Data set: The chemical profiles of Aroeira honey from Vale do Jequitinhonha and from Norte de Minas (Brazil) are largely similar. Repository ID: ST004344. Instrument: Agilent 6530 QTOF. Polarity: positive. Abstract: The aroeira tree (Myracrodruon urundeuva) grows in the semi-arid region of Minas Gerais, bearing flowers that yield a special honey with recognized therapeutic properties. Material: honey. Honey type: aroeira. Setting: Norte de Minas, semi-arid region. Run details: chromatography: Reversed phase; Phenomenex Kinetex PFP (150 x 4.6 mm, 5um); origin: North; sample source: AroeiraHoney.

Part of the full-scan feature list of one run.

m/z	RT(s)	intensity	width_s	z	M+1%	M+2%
337.090	572	3.6e3	6	1	21	-
118.918	572	2.8e3	40	-	-	-
347.128	572	2.5e3	6	-	-	-
127.074	572	1.5e3	24	-	-	-
243.113	572	1.5e3	6	-	-	-
217.102	572	1.4e3	5	-	-	-
476.185	572	1.3e3	3	1	40	-
349.182	572	1.2e3	16	-	-	-
261.124	572	1.1e3	7	-	-	-
126.947	572	1.1e3	7	-	-	-
128.071	573	3.6e3	4	-	-	-
116.930	573	1.5e3	18	-	-	-
186.148	573	1.2e3	17	-	-	-
273.182	573	1.5e3	5	-	-	-
150.026	574	4.2e3	23	-	-	-
315.157	574	1.6e3	8	-	-	-
421.173	574	1.2e3	5	-	-	-
110.070	574	1.5e3	24	-	-	-
136.077	574	1.3e3	5	-	-	-
124.039	574	1.3e3	14	-	-	-
120.045	575	2.1e3	6	-	-	-
172.040	575	1.7e3	4	-	-	-
261.133	575	1.3e3	4	-	-	-
348.129	575	1.2e3	6	-	-	-
349.139	575	1.2e3	9	-	-	-
116.050	575	2.1e3	5	-	-	-
265.132	575	2.0e3	4	-	-	-
313.118	575	1.3e3	17	-	-	-
273.126	576	1.9e3	5	-	-	-
216.979	576	1.2e3	8	-	-	-
172.037	576	1.1e3	7	-	-	-
201.123	576	1.1e3	16	-	-	-
284.111	576	3.2e3	38	-	-	-
123.081	576	2.2e3	9	-	-	-
427.186	576	1.6e3	7	-	-	-
162.056	576	1.5e3	8	-	-	-
159.090	576	1.3e3	6	-	-	-
265.021	576	1.2e3	8	-	-	-
173.107	577	4.1e3	4	-	-	-
394.140	577	3.8e3	3	-	-	-
381.146	577	2.4e3	20	-	-	-
118.065	577	1.9e3	6	-	-	-
324.136	577	1.4e3	2	-	-	-
289.123	577	1.3e3	3	-	-	-
260.092	577	3.2e3	5	-	-	-
258.115	577	1.5e3	2	-	-	-
169.078	577	1.4e3	3	-	-	-
143.071	577	1.4e3	5	-	-	-
376.129	577	1.1e3	9	-	-	-
319.172	578	2.9e3	5	-	-	-
249.111	578	1.9e3	3	-	-	-
209.079	578	1.4e3	8	-	-	-
149.097	578	1.3e3	3	-	-	-
134.893	578	1.3e3	36	-	-	-
363.140	578	1.2e3	6	-	-	-
289.162	578	4.9e3	8	1	19	-
128.049	578	2.2e3	4	-	-	-
122.065	578	1.3e3	3	-	-	-
261.130	578	1.1e3	4	-	-	-
276.179	579	1.6e3	3	-	-	-
151.074	579	1.5e3	8	-	-	-
350.113	579	1.4e3	5	-	-	-
126.950	579	1.3e3	4	-	-	-
389.175	579	1.1e3	5	-	-	-
158.096	579	1.5e3	9	-	-	-
285.121	579	1.3e3	8	-	-	-
293.102	579	1.3e3	4	-	-	-
188.069	579	1.2e3	5	-	-	-
267.114	580	4.7e3	8	1	26	-
166.086	580	1.8e3	4	-	-	-
161.069	580	1.7e3	5	-	-	-
425.194	580	1.5e3	4	-	-	-
333.150	580	2.4e3	14	1	24	-
245.131	580	1.7e3	4	-	-	-
349.183	580	1.2e3	6	-	-	-
214.179	580	1.1e3	5	-	-	-
110.975	581	3.2e3	42	-	-	-
195.064	581	3.7e3	5	-	-	-
334.222	581	2.9e3	5	-	-	-
367.130	582	3.2e3	7	-	-	-
121.098	582	1.4e3	6	-	-	-
126.092	582	1.0e3	3	-	-	-
211.131	583	1.7e3	7	-	-	-
141.959	583	1.4e3	24	-	-	-
115.054	583	1.3e3	7	-	-	-
263.119	583	1.2e3	5	-	-	-
164.069	583	1.1e3	4	-	-	-
168.069	583	1.1e3	5	-	-	-
121.029	583	3.2e3	20	-	-	-
149.059	583	2.5e3	11	-	-	-
333.153	583	1.9e3	5	-	-	-
329.172	584	2.0e3	21	-	-	-
144.078	584	1.7e3	5	-	-	-
413.076	584	1.2e3	6	-	-	-
127.072	584	1.0e3	4	-	-	-
297.242	584	2.1e3	5	-	-	-
210.115	584	1.1e3	5	-	-	-
271.087	585	2.7e3	5	-	-	-
123.045	585	1.5e3	6	-	-	-
215.128	585	1.4e3	4	-	-	-
167.069	585	1.4e3	13	-	-	-
116.931	585	1.2e3	33	-	-	-
217.107	585	1.1e3	7	-	-	-
303.141	585	2.4e3	4	-	-	-
345.151	585	2.3e3	5	-	-	-
363.198	585	1.4e3	5	-	-	-
151.111	585	1.1e3	6	-	-	-
232.132	586	2.8e3	116	-	-	-
533.221	586	2.1e3	5	1	39	-
943.993	586	1.4e3	8	-	-	-
162.113	586	1.2e3	19	-	-	-
253.105	587	4.3e3	4	-	-	-
254.108	587	1.5e3	2	-	-	-
151.030	587	1.2e3	6	-	-	-
349.138	587	1.4e3	9	-	-	-
126.967	587	1.3e3	30	-	-	-
170.995	587	1.1e3	6	-	-	-
158.996	587	1.1e3	6	-	-	-
331.128	588	3.2e3	22	-	-	-
432.282	588	2.7e3	5	-	-	-
347.124	588	2.2e3	14	-	-	-
171.056	588	2.0e3	5	-	-	-
215.124	588	1.8e3	17	-	-	-
149.052	588	1.8e3	5	-	-	-
349.099	588	1.7e3	16	-	-	-
305.151	588	1.2e3	6	-	-	-
111.043	588	1.1e3	17	-	-	-
409.182	588	1.1e3	4	-	-	-
415.253	588	3.1e3	4	1	27	-
293.101	588	1.7e3	5	-	-	-
335.103	588	1.5e3	4	-	-	-
249.110	588	1.4e3	5	-	-	-
261.127	588	1.4e3	11	-	-	-
367.078	589	3.2e3	6	-	-	-
309.159	589	2.8e3	4	-	-	-
135.079	589	1.1e3	13	-	-	-
195.092	589	4.2e3	5	1	22	-
311.114	589	3.1e3	6	-	-	-
122.068	589	1.5e3	6	-	-	-
167.034	589	1.2e3	29	-	-	-
109.070	589	1.2e3	10	-	-	-
225.105	590	2.0e3	4	-	-	-
161.059	590	1.6e3	6	-	-	-
279.158	590	1.3e3	3	-	-	-
353.302	590	1.2e3	18	-	-	-
122.062	590	1.1e3	4	-	-	-
324.133	590	4.6e3	4	1	36	-
229.099	590	1.7e3	5	-	-	-
188.069	590	1.4e3	10	-	-	-
239.083	590	1.2e3	10	-	-	-
137.962	590	1.1e3	7	-	-	-
188.071	591	1.4e3	5	-	-	-
109.029	591	1.3e3	13	-	-	-
299.102	591	1.1e3	7	-	-	-
201.124	591	1.1e3	12	-	-	-
128.951	592	3.1e3	16	-	-	-
393.298	592	2.8e3	17	-	-	-
279.160	592	1.7e3	15	-	-	-
217.105	592	1.1e3	22	-	-	-
391.285	592	2.4e3	20	-	-	-
227.117	592	2.1e3	4	-	-	-
315.154	592	1.7e3	15	-	-	-
293.130	592	1.4e3	4	-	-	-
493.193	592	1.2e3	4	-	-	-
245.079	592	1.1e3	7	-	-	-
313.176	592	1.1e3	19	-	-	-
128.070	593	3.2e3	4	-	-	-
161.067	593	2.3e3	3	-	-	-
241.944	593	2.3e3	196	-	-	-
439.189	593	1.8e3	3	-	-	-
128.107	593	1.1e3	16	-	-	-
451.217	593	2.3e3	3	-	-	-
264.120	593	2.1e3	5	-	-	-
333.150	593	2.0e3	22	-	-	-
179.069	593	1.6e3	12	-	-	-
353.156	593	1.3e3	5	-	-	-
133.064	593	1.2e3	9	-	-	-
335.098	593	1.1e3	3	-	-	-
513.158	594	4.3e3	4	-	-	-
336.107	594	2.1e3	5	-	-	-
517.223	594	1.1e3	17	-	-	-
361.116	594	2.4e3	6	-	-	-
204.137	594	1.8e3	3	-	-	-
308.110	594	1.6e3	9	-	-	-
250.142	594	1.3e3	5	-	-	-
304.118	594	1.2e3	19	-	-	-
150.098	594	1.2e3	4	-	-	-
139.074	594	1.1e3	7	-	-	-
289.122	594	1.0e3	13	-	-	-
146.061	595	1.3e3	6	-	-	-
533.219	595	1.2e3	5	-	-	-
341.267	595	1.1e3	14	-	-	-
172.040	595	1.6e3	3	-	-	-
191.107	596	4.2e3	6	1	24	-
121.100	596	2.6e3	7	-	-	-
163.112	596	2.4e3	5	-	-	-
145.101	596	2.1e3	6	-	-	-
172.037	596	1.9e3	3	-	-	-
167.107	596	1.9e3	5	-	-	-
153.055	596	1.7e3	8	-	-	-
125.060	596	1.1e3	9	-	-	-
167.104	596	1.9e3	5	-	-	-
297.097	596	1.6e3	6	-	-	-
265.076	596	1.6e3	6	-	-	-
165.093	596	1.3e3	5	-	-	-
247.065	596	1.3e3	4	-	-	-
119.085	596	1.2e3	5	-	-	-
251.090	596	1.1e3	3	-	-	-
107.048	596	1.1e3	8	-	-	-
111.045	596	1.1e3	7	-	-	-
135.043	597	4.8e3	8	-	-	-
265.101	597	1.3e3	4	-	-	-
170.116	597	1.2e3	6	-	-	-
304.175	597	4.4e3	5	-	-	-
391.282	597	1.9e3	6	1	33	-
100.932	597	1.7e3	50	-	-	-
335.105	597	1.5e3	4	-	-	-
375.120	597	1.2e3	6	-	-	-
216.977	597	1.1e3	13	-	-	-
352.212	598	2.6e3	4	-	-	-
142.123	598	2.4e3	4	-	-	-
225.108	598	1.5e3	5	-	-	-
360.106	598	4.4e3	4	-	-	-
315.137	598	2.3e3	4	-	-	-
226.145	598	1.3e3	10	-	-	-
241.942	599	2.0e3	6	-	-	-
253.105	599	1.6e3	4	-	-	-
201.120	599	1.1e3	4	-	-	-
290.101	599	1.0e3	10	-	-	-
267.113	599	1.8e3	5	-	-	-
261.124	599	1.5e3	12	-	-	-
123.080	599	1.1e3	18	-	-	-
131.928	600	4.0e3	169	-	-	-
123.098	600	2.2e3	46	-	-	-
160.075	600	2.2e3	6	-	-	-
110.070	600	1.4e3	16	-	-	-
136.075	600	1.1e3	4	-	-	-
309.124	601	3.4e3	5	-	-	-
384.155	601	2.7e3	6	1	33	-
330.133	601	2.5e3	5	-	-	-
399.156	601	2.2e3	4	-	-	-
266.139	601	1.4e3	4	-	-	-
201.124	601	1.1e3	2	-	-	-
158.096	601	1.5e3	13	-	-	-
186.151	601	1.1e3	7	-	-	-
146.061	602	2.6e3	10	-	-	-
288.086	602	1.2e3	4	-	-	-
393.106	603	2.3e3	3	-	-	-
131.068	603	1.1e3	8	-	-	-
230.079	603	1.4e3	16	-	-	-
353.151	603	1.4e3	6	-	-	-
167.070	603	1.2e3	6	-	-	-
371.123	603	1.1e3	3	-	-	-
155.033	604	2.3e3	4	-	-	-
211.089	604	1.3e3	10	-	-	-
261.127	604	1.2e3	5	-	-	-
142.120	604	1.1e3	3	-	-	-
363.198	604	1.9e3	5	-	-	-
259.153	604	1.5e3	11	-	-	-
169.122	604	1.5e3	3	-	-	-
151.074	604	1.4e3	6	-	-	-
262.108	604	1.2e3	7	-	-	-
292.155	604	1.1e3	3	-	-	-
179.070	605	4.7e3	4	1	22	-
363.201	605	2.6e3	6	1	32	-
122.068	605	1.8e3	7	-	-	-
147.045	605	1.4e3	5	-	-	-
289.125	605	1.4e3	16	-	-	-
369.149	605	1.3e3	9	-	-	-
150.127	605	1.0e3	8	-	-	-
307.052	605	1.0e3	4	-	-	-
367.128	605	4.8e3	5	-	-	-
151.111	605	2.6e3	5	-	-	-
353.109	605	1.5e3	7	-	-	-
289.156	605	1.2e3	6	-	-	-
457.211	605	1.1e3	3	-	-	-
137.060	605	1.1e3	7	-	-	-
255.109	606	3.7e3	5	-	-	-
127.038	606	2.3e3	12	-	-	-
146.059	606	1.7e3	5	-	-	-
216.980	606	1.1e3	4	-	-	-
383.097	606	5.1e3	5	1	27	-
343.132	606	2.0e3	5	-	-	-
170.997	606	1.3e3	6	-	-	-
362.197	606	1.2e3	4	-	-	-
184.074	606	1.2e3	8	-	-	-
321.125	606	1.1e3	7	-	-	-
132.044	607	4.2e3	6	-	-	-
231.078	607	3.1e3	4	-	-	-
133.064	607	2.9e3	4	-	-	-
377.088	607	1.9e3	3	-	-	-
176.071	607	1.9e3	5	-	-	-
185.072	607	1.3e3	3	-	-	-
104.051	607	1.2e3	9	-	-	-
135.080	607	1.1e3	24	-	-	-
311.113	607	4.6e3	7	-	-	-
150.091	607	3.9e3	4	-	-	-
136.075	607	3.8e3	4	-	-	-
423.088	607	3.2e3	4	-	-	-
367.077	607	2.9e3	9	-	-	-
162.091	607	2.8e3	8	-	-	-
413.060	607	2.0e3	5	-	-	-
300.123	608	3.4e3	4	-	-	-
329.172	608	2.0e3	9	-	-	-
254.117	608	1.8e3	5	-	-	-
184.006	608	1.5e3	5	-	-	-
360.162	608	1.2e3	7	-	-	-
189.042	608	1.2e3	7	-	-	-
308.146	608	1.1e3	5	-	-	-
145.049	608	1.1e3	5	-	-	-
148.075	608	3.6e3	5	-	-	-
476.306	608	2.3e3	5	-	-	-
315.150	608	1.7e3	4	-	-	-
188.037	608	1.2e3	5	-	-	-
425.175	608	1.2e3	3	-	-	-
161.063	608	1.0e3	5	-	-	-
121.083	609	2.5e3	4	-	-	-
333.185	609	2.4e3	13	-	-	-
459.278	609	2.0e3	5	-	-	-
136.111	609	1.3e3	11	-	-	-
201.117	609	1.2e3	5	-	-	-
232.026	609	1.2e3	4	-	-	-
314.129	609	4.2e3	4	-	-	-
267.118	609	1.7e3	7	-	-	-
103.054	609	1.5e3	8	-	-	-
388.129	609	1.4e3	12	-	-	-
261.122	609	1.3e3	7	-	-	-
227.109	610	2.6e3	8	-	-	-
211.087	610	1.5e3	10	-	-	-
180.102	610	1.8e3	4	-	-	-
126.966	610	1.6e3	29	-	-	-
159.011	610	1.5e3	4	-	-	-
517.224	610	1.2e3	9	-	-	-
134.059	611	2.2e3	6	-	-	-
200.106	611	1.6e3	5	-	-	-
109.065	611	1.6e3	31	-	-	-
127.073	611	1.7e3	20	-	-	-
201.123	611	1.2e3	20	-	-	-
216.978	611	1.2e3	7	-	-	-
137.961	611	1.1e3	6	-	-	-
122.065	611	1.0e3	3	-	-	-
455.181	612	4.7e3	5	1	37	15
381.144	612	3.1e3	30	-	-	-
241.944	612	2.0e3	8	-	-	-
387.139	612	1.4e3	10	-	-	-
262.109	612	1.3e3	3	-	-	-
273.183	612	1.2e3	22	-	-	-
441.805	612	1.1e3	4	-	-	-
118.918	612	2.1e3	32	-	-	-
433.138	612	1.4e3	5	-	-	-
211.091	612	1.4e3	7	-	-	-
349.186	612	1.1e3	4	-	-	-
307.143	612	1.0e3	9	-	-	-
495.242	613	2.2e3	4	-	-	-
249.147	613	1.9e3	4	-	-	-
387.145	613	1.2e3	7	-	-	-
144.101	613	1.1e3	4	-	-	-
150.125	613	1.1e3	14	-	-	-
388.134	613	1.1e3	4	-	-	-
353.151	613	2.4e3	7	1	36	-
367.070	613	1.4e3	4	-	-	-
223.091	614	1.3e3	4	-	-	-
181.083	614	1.7e3	4	-	-	-
379.097	614	1.1e3	4	-	-	-
104.107	614	1.0e3	51	-	-	-
141.127	615	2.3e3	5	-	-	-
241.097	615	2.1e3	4	-	-	-
341.138	615	1.9e3	6	-	-	-
263.073	615	1.4e3	3	-	-	-
373.147	615	1.1e3	3	-	-	-
134.892	615	1.1e3	31	-	-	-
269.129	615	2.5e3	5	-	-	-
338.092	615	2.2e3	7	-	-	-
297.096	615	2.2e3	3	-	-	-
341.265	615	1.1e3	12	-	-	-
153.127	616	4.8e3	4	1	12	-
273.100	616	4.7e3	5	-	-	-
195.155	616	2.2e3	5	-	-	-
146.059	616	2.1e3	10	-	-	-
333.179	616	1.6e3	4	-	-	-
257.131	616	1.1e3	9	-	-	-
135.116	616	2.9e3	6	-	-	-
309.103	617	2.9e3	4	-	-	-
323.140	617	2.0e3	5	-	-	-
160.074	617	1.8e3	5	-	-	-
306.114	617	1.5e3	5	-	-	-
189.127	617	4.3e3	4	-	-	-
349.101	617	2.8e3	26	-	-	-
107.084	617	2.6e3	5	-	-	-
161.131	617	2.5e3	4	-	-	-
121.100	617	2.4e3	5	-	-	-
105.070	617	2.0e3	7	-	-	-
297.098	617	1.9e3	6	-	-	-
244.943	617	1.3e3	4	-	-	-
131.084	617	1.1e3	7	-	-	-
136.930	618	4.6e3	89	-	-	-
439.186	618	3.9e3	4	1	29	-
165.127	618	3.7e3	5	-	-	-
119.085	618	3.7e3	5	-	-	-
147.116	618	2.6e3	4	-	-	-
